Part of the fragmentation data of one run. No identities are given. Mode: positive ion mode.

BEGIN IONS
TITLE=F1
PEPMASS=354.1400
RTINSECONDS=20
59.049 72
131.028 999
171.058 22
189.067 99
247.107 314
265.116 38
317.044 44
319.100 25
337.099 97
337.133 35
END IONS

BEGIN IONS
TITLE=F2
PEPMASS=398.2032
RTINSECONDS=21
59.052 62
115.039 251
131.034 611
173.081 149
184.073 41
231.123 193
247.121 132
289.164 63
311.134 35
320.139 236
321.120 211
338.145 260
363.139 57
363.163 161
380.112 51
380.185 55
381.151 37
398.203 999
END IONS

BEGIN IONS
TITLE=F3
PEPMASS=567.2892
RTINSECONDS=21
155.069 135
173.081 131
217.106 191
238.886 45
260.927 73
262.931 54
321.059 72
344.979 72
389.187 83
402.881 52
403.042 74
433.206 227
477.238 48
485.050 81
549.771 112
550.214 103
558.771 104
567.289 999
END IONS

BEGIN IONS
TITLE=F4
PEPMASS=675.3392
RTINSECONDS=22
112.896 26
136.941 25
218.942 41
278.898 24
292.876 53
294.868 42
300.946 26
316.922 26
379.069 45
495.184 59
511.096 30
511.155 106
511.263 59
546.948 25
576.950 34
615.161 62
657.164 55
675.331 999
END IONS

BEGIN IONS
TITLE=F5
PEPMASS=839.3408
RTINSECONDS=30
425.135 532
453.167 999
839.341 156
END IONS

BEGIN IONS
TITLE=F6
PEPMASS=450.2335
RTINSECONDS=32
119.088 33
133.064 82
155.070 200
173.080 84
217.110 50
281.120 35
298.133 63
299.145 55
369.289 29
389.180 114
394.103 37
397.322 90
414.295 211
415.281 62
432.305 77
433.161 390
433.206 999
450.237 712
END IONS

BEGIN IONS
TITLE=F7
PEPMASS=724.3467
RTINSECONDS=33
310.140 884
310.238 18
432.249 24
437.192 160
438.192 38
439.206 19
453.167 45
454.173 22
724.347 999
END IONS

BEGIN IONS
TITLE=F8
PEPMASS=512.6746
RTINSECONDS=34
97.075 188
98.094 176
119.084 127
133.084 291
177.117 125
184.075 142
283.175 207
327.198 999
415.202 118
453.149 89
453.164 316
454.182 83
459.344 145
463.345 174
477.367 169
495.353 129
495.376 180
495.499 86
END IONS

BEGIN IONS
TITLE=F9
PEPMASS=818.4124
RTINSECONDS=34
119.086 114
135.081 29
267.124 21
281.139 62
387.181 282
404.207 152
415.212 999
432.239 474
818.412 250
END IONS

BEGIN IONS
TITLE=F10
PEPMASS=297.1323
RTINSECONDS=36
105.071 59
133.065 999
147.067 55
151.082 24
212.134 28
255.134 31
263.081 31
279.110 27
279.123 94
279.204 32
279.229 70
280.164 54
297.136 658
END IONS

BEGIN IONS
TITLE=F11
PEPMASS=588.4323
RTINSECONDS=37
89.061 20
133.086 31
157.134 23
174.114 18
174.158 37
177.116 23
221.138 25
415.217 16
415.237 16
438.186 39
454.185 20
459.285 68
468.135 56
528.157 92
528.229 18
553.344 34
571.410 180
588.433 999
END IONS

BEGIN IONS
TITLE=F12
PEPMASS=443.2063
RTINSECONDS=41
91.053 49
107.088 43
119.086 562
323.196 37
327.211 50
339.009 51
426.311 28
443.209 999
END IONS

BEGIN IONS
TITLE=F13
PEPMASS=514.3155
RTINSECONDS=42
55.058 33
83.088 101
100.114 642
119.087 476
135.081 116
281.140 103
295.119 25
397.202 23
415.214 720
454.164 17
512.681 39
514.317 999
END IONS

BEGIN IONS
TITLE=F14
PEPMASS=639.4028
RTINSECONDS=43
119.088 27
224.178 57
225.116 30
225.135 35
225.167 73
225.197 999
401.100 24
415.211 57
415.227 30
437.198 86
453.170 65
475.133 51
514.313 33
535.158 280
637.337 30
639.400 768
END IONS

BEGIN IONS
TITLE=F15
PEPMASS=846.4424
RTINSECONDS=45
119.086 111
135.081 41
281.139 104
295.118 27
397.202 29
415.211 999
432.238 293
846.442 126
END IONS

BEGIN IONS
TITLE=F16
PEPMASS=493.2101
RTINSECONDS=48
165.031 34
175.016 62
210.947 19
275.069 45
322.917 25
331.131 289
339.036 34
369.182 26
377.092 113
387.194 176
395.102 337
432.886 128
433.156 188
448.205 44
451.166 905
457.335 26
476.302 24
493.213 999
END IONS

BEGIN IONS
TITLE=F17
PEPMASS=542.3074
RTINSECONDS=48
100.113 462
119.085 154
133.087 99
147.117 103
177.109 61
239.147 110
327.203 401
337.028 55
413.059 172
419.332 62
443.217 250
443.250 96
469.120 827
489.142 77
507.362 54
507.386 172
525.181 999
525.393 116
END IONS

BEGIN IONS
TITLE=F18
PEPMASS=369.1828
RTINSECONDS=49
55.060 26
83.052 112
133.066 29
173.099 32
175.016 57
227.047 43
257.060 78
313.121 999
352.277 24
369.184 693
END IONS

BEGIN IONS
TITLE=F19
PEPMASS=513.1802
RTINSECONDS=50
124.993 15
167.001 16
185.012 26
191.036 14
215.038 25
217.054 18
229.053 19
233.050 35
245.042 34
247.065 14
259.062 15
275.058 22
289.072 26
319.084 69
379.106 114
453.156 577
511.554 19
513.178 999
END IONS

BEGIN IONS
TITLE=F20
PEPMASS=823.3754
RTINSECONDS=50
407.181 117
408.188 185
409.171 463
437.192 999
438.200 251
439.200 204
453.170 89
454.175 66
455.169 99
823.384 477
END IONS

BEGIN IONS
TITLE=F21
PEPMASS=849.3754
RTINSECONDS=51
119.086 41
282.143 21
415.212 112
416.216 229
417.221 223
418.217 115
432.235 27
433.241 80
434.250 63
435.171 999
435.239 46
437.194 704
453.166 60
849.381 363
END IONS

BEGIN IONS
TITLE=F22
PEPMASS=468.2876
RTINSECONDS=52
100.114 239
184.073 118
239.148 31
331.131 52
339.035 19
377.097 44
387.202 33
395.103 126
404.360 16
415.319 21
427.135 15
432.357 18
433.157 47
433.327 39
450.362 21
451.164 539
451.367 21
468.288 999
END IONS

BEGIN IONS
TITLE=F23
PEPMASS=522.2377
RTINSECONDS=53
260.993 48
337.025 125
393.086 409
437.197 26
449.150 999
466.177 24
505.217 119
522.240 185
END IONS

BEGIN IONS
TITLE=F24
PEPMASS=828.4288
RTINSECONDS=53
119.085 190
135.081 22
217.126 25
247.129 24
263.128 166
281.142 29
397.201 999
414.230 986
415.211 426
432.241 201
437.194 32
444.251 24
460.271 80
828.434 385
END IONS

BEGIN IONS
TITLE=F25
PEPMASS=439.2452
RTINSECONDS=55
83.050 44
100.110 45
111.044 107
119.086 999
133.063 140
145.104 45
214.951 86
239.157 63
261.113 630
304.128 74
305.119 65
305.165 42
318.970 38
319.159 38
385.318 42
403.323 96
421.328 125
439.248 732
END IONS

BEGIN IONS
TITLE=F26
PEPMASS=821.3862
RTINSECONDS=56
407.183 999
437.194 867
453.162 47
479.247 30
821.388 498
END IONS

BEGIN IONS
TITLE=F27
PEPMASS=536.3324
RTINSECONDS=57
100.113 132
119.086 32
133.065 29
223.168 46
277.220 35
339.039 26
399.181 63
405.292 37
437.231 40
449.150 61
451.166 62
465.378 48
483.389 66
501.394 228
519.202 37
519.225 71
519.409 60
536.339 999
END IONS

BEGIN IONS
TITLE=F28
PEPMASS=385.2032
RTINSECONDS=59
133.065 999
235.133 133
251.130 342
265.149 129
325.171 49
367.196 87
385.199 157
END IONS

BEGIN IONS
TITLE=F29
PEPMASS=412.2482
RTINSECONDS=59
55.059 27
55.067 20
83.086 105
84.082 23
88.115 50
95.051 20
100.113 821
199.110 35
245.117 69
313.129 24
325.289 37
341.281 30
359.293 26
377.302 26
377.318 42
395.190 33
395.318 46
412.252 999
END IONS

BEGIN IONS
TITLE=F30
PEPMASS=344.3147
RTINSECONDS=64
98.984 129
100.109 37
157.098 82
159.115 45
174.989 101
215.026 97
229.104 31
251.000 122
251.046 55
302.145 36
309.218 125
309.273 54
326.243 91
327.005 285
327.077 999
327.198 53
327.262 63
344.319 294
END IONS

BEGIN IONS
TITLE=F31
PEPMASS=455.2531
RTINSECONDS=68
59.063 491
100.115 15
119.087 26
319.270 10
335.152 21
337.205 18
391.350 28
395.352 10
397.202 29
401.339 27
419.355 12
437.326 16
455.256 999
END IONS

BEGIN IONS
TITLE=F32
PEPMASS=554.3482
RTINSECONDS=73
100.113 111
119.085 51
211.205 39
279.238 26
389.341 36
413.265 235
425.103 24
455.244 85
465.374 32
483.243 28
495.184 31
496.320 26
501.390 50
519.370 26
519.407 161
537.414 102
542.314 55
554.347 999
END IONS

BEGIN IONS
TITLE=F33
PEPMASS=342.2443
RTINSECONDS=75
55.060 29
59.067 30
100.112 173
109.096 82
113.057 31
135.115 57
175.113 127
191.181 27
240.989 160
282.137 33
283.181 66
289.248 50
301.140 178
307.263 352
325.135 71
325.183 71
325.273 383
342.244 999
END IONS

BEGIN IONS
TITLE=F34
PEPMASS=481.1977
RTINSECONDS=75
59.066 18
277.217 37
347.068 8
421.228 50
464.230 92
481.198 999
END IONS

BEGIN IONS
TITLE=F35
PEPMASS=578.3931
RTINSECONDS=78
104.108 23
184.073 118
502.331 65
520.341 999
578.393 120
END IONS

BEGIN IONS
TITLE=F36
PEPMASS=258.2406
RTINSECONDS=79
57.070 19
57.078 23
71.084 14
72.046 17
88.115 21
98.973 23
100.113 37
131.084 19
157.017 65
173.127 41
199.087 23
212.237 109
223.133 25
223.174 18
230.247 486
240.207 19
240.236 243
258.242 999
END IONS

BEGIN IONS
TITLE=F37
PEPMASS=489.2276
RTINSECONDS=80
59.062 268
100.110 12
105.068 12
119.085 25
133.062 59
134.069 19
135.083 14
141.088 14
234.123 18
249.115 44
250.125 23
392.354 18
416.214 78
416.239 37
426.230 14
454.394 35
472.274 94
489.229 999
END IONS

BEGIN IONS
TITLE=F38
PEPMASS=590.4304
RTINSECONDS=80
89.061 13
133.085 31
165.091 15
177.109 17
221.146 9
247.205 33
279.237 11
291.232 65
335.259 19
447.262 38
529.360 9
530.120 10
531.248 130
537.414 11
555.445 18
573.403 260
588.545 19
590.428 999
END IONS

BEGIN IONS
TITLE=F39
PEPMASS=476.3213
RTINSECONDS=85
74.097 450
319.052 37
364.186 22
375.116 49
431.175 999
441.322 44
459.276 53
476.322 783
END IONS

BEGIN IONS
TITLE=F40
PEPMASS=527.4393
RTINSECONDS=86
59.063 229
104.108 17
119.091 12
125.106 19
163.114 15
184.071 38
219.174 51
386.278 26
455.188 22
467.142 16
467.265 18
467.298 15
468.283 64
502.327 17
510.320 35
510.346 20
510.405 15
527.441 999
END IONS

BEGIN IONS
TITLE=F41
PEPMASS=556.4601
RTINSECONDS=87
89.060 116
133.086 240
177.111 175
221.138 47
283.173 34
327.201 48
343.267 34
371.228 999
379.284 36
391.357 65
405.378 33
415.283 40
467.388 32
485.398 37
498.350 39
503.409 196
521.421 634
539.424 392
END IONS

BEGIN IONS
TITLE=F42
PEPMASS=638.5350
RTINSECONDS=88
83.087 13
100.113 179
184.073 16
236.136 8
459.253 13
475.225 9
517.346 7
518.359 40
521.422 25
534.285 32
539.424 30
560.364 10
577.377 8
578.381 79
603.374 8
621.318 7
621.424 9
638.534 999
END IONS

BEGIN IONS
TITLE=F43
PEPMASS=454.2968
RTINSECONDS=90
83.087 31
88.117 18
100.113 404
123.120 21
184.077 28
239.247 14
257.250 22
282.283 17
283.165 15
313.273 527
317.193 16
391.358 27
401.348 32
419.201 19
437.247 43
437.313 14
437.347 176
454.296 999
END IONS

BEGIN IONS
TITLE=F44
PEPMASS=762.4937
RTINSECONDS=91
104.107 28
300.279 14
332.334 24
403.231 14
460.251 12
478.255 12
515.308 16
518.326 79
519.327 35
534.294 30
553.192 16
615.197 23
616.184 37
617.184 172
702.313 21
702.376 14
704.424 25
762.492 999
END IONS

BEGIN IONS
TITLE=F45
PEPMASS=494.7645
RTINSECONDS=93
88.118 22
100.113 60
183.044 32
184.074 179
228.997 181
435.168 999
436.153 167
476.369 52
477.222 436
478.214 340
END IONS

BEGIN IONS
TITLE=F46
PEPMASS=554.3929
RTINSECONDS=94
104.108 28
184.073 136
478.330 82
496.340 999
554.395 126
END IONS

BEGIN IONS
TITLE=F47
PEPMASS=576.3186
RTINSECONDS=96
100.113 96
117.009 20
147.019 22
165.032 31
183.041 92
229.001 331
379.108 101
417.151 29
435.168 999
459.253 26
477.216 866
518.326 73
559.287 21
576.321 862
END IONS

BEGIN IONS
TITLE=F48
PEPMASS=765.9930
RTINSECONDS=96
104.107 21
459.250 248
516.678 22
518.321 999
765.986 235
END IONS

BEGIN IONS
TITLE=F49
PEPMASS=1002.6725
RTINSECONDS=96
184.072 44
478.332 66
496.342 452
510.351 71
518.322 299
534.295 62
754.990 85
991.669 999
END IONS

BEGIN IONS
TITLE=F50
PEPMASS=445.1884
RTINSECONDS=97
147.021 14
147.120 13
163.053 15
205.047 13
215.144 12
223.055 157
225.066 16
241.064 20
243.168 13
257.035 12
271.207 38
279.114 64
297.121 23
333.062 85
335.179 85
389.128 275
413.735 14
445.190 999
END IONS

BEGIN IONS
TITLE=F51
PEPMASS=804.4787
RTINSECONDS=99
104.107 223
459.250 275
478.323 170
496.340 752
515.313 320
518.323 999
519.312 84
519.330 124
520.331 58
534.286 111
544.361 133
549.265 59
550.258 85
594.329 53
744.379 71
744.431 99
746.454 76
774.473 435
END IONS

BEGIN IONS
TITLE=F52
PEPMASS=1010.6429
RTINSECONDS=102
459.249 49
485.253 63
485.279 36
496.331 70
496.353 47
518.324 999
519.330 142
520.320 83
534.299 117
544.340 653
545.350 33
546.338 46
811.515 44
948.495 48
989.822 50
993.692 39
1007.453 49
1010.645 757
END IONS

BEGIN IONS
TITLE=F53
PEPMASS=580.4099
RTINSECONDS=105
184.073 103
504.345 60
522.355 999
580.407 158
END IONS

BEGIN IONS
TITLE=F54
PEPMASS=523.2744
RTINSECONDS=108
59.063 25
86.097 39
104.108 217
105.111 55
125.000 64
184.074 999
185.077 248
340.293 44
505.349 551
521.696 27
END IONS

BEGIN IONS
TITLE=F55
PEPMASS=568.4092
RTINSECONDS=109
100.113 35
184.073 331
492.344 29
509.266 26
510.357 999
568.406 181
END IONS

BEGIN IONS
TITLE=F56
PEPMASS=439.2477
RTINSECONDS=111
135.081 30
263.129 20
319.196 999
320.199 23
379.216 167
439.249 276
END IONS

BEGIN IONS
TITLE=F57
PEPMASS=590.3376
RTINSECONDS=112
100.112 53
165.033 25
183.041 68
229.002 225
379.109 55
435.171 999
491.234 205
532.342 22
590.338 649
END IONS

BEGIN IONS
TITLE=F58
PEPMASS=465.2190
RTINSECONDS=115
119.084 100
147.020 103
195.041 105
213.051 574
220.126 300
223.150 202
225.063 127
235.148 999
237.161 161
259.012 768
299.112 154
313.130 240
331.150 670
409.124 163
447.156 170
448.216 125
448.355 315
465.215 235
END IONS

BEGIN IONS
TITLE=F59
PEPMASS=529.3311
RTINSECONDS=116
104.107 78
133.087 16
134.090 16
327.294 40
328.204 28
329.211 41
330.207 39
433.205 25
433.276 19
445.190 25
470.289 17
473.135 69
489.251 18
492.282 35
492.341 137
499.793 49
512.418 21
529.328 999
END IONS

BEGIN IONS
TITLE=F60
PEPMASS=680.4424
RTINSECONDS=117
104.106 29
184.072 172
203.006 18
262.090 37
532.347 67
540.320 234
548.308 53
591.189 24
607.381 32
617.286 32
620.175 60
620.283 78
620.309 93
622.407 65
622.445 36
662.446 33
663.440 92
680.446 999
END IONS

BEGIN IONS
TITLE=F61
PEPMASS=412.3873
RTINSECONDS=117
55.057 36
59.063 194
83.087 114
88.111 47
100.113 999
133.066 36
295.143 36
311.167 37
313.154 102
325.289 99
354.214 49
395.216 21
395.294 21
395.319 73
412.388 339
END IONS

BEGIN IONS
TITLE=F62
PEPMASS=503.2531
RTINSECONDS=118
83.051 26
119.086 16
133.067 23
171.117 50
175.017 41
227.046 43
229.002 34
257.056 40
283.109 47
312.133 17
313.121 318
369.184 63
435.171 39
444.260 47
447.194 482
485.407 18
486.272 20
503.255 999
END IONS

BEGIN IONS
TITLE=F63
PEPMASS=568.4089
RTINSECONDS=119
104.107 25
184.073 115
492.344 80
510.357 999
568.411 136
END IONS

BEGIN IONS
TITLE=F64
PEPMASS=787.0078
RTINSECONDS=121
104.106 40
184.075 21
256.301 24
473.262 251
510.356 158
521.844 40
532.337 999
533.345 47
727.210 27
787.015 162
END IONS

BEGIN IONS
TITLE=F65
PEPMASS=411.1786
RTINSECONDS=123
89.065 23
91.053 15
105.073 107
127.040 18
133.065 421
197.092 34
205.087 46
215.028 47
243.106 13
253.169 26
261.043 91
296.193 69
304.697 140
310.170 99
313.122 28
327.063 44
394.362 48
411.177 999
END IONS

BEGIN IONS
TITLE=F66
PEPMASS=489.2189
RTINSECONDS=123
147.021 134
175.017 30
241.064 30
321.031 416
377.092 999
433.154 635
489.217 644
END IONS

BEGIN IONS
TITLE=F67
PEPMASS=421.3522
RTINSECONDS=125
89.061 301
101.118 67
133.088 226
139.006 65
177.115 111
198.960 63
239.152 999
256.999 311
320.187 99
320.207 119
338.194 285
361.185 105
361.209 211
361.225 105
377.237 151
385.286 130
403.323 100
404.228 201
END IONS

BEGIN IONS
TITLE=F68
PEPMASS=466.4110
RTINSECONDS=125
133.087 23
189.160 7
195.119 13
207.176 9
209.153 8
223.164 8
239.149 176
279.227 12
347.287 7
389.342 24
395.333 29
403.358 69
413.344 77
421.359 38
431.352 118
448.317 8
449.364 97
466.410 999
END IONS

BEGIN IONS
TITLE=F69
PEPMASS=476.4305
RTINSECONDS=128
83.086 19
100.113 225
195.119 16
295.195 253
296.198 525
355.218 57
355.253 18
356.221 230
377.325 12
415.268 13
416.245 15
416.278 32
476.431 999
END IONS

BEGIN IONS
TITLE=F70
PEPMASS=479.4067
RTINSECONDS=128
59.063 142
88.111 11
102.130 18
249.171 14
257.110 19
281.107 20
299.186 416
359.210 89
359.255 11
361.228 17
378.219 12
419.263 49
438.302 19
443.398 12
461.365 19
462.362 13
479.408 999
END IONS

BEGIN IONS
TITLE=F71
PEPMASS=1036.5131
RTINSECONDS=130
119.086 33
263.127 23
307.118 25
397.199 54
411.179 29
489.219 24
531.274 999
547.270 25
548.299 399
1036.509 408
END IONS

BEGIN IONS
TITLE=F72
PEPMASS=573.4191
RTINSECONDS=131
256.963 6
289.147 10
317.188 22
453.185 238
457.169 19
469.337 6
471.197 6
495.311 9
513.205 17
513.249 15
513.325 99
531.189 5
532.177 31
537.431 9
543.349 14
555.421 6
555.449 24
573.419 999
END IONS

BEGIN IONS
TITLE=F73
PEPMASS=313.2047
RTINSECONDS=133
91.055 241
149.023 365
205.089 81
295.195 999
296.198 30
END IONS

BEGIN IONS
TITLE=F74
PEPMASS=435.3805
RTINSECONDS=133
59.062 686
102.125 155
117.010 132
151.111 151
159.021 154
165.029 382
183.041 689
229.004 999
279.216 153
329.269 222
339.305 169
351.251 172
352.204 488
377.206 416
399.309 245
400.323 184
417.291 188
417.341 625
END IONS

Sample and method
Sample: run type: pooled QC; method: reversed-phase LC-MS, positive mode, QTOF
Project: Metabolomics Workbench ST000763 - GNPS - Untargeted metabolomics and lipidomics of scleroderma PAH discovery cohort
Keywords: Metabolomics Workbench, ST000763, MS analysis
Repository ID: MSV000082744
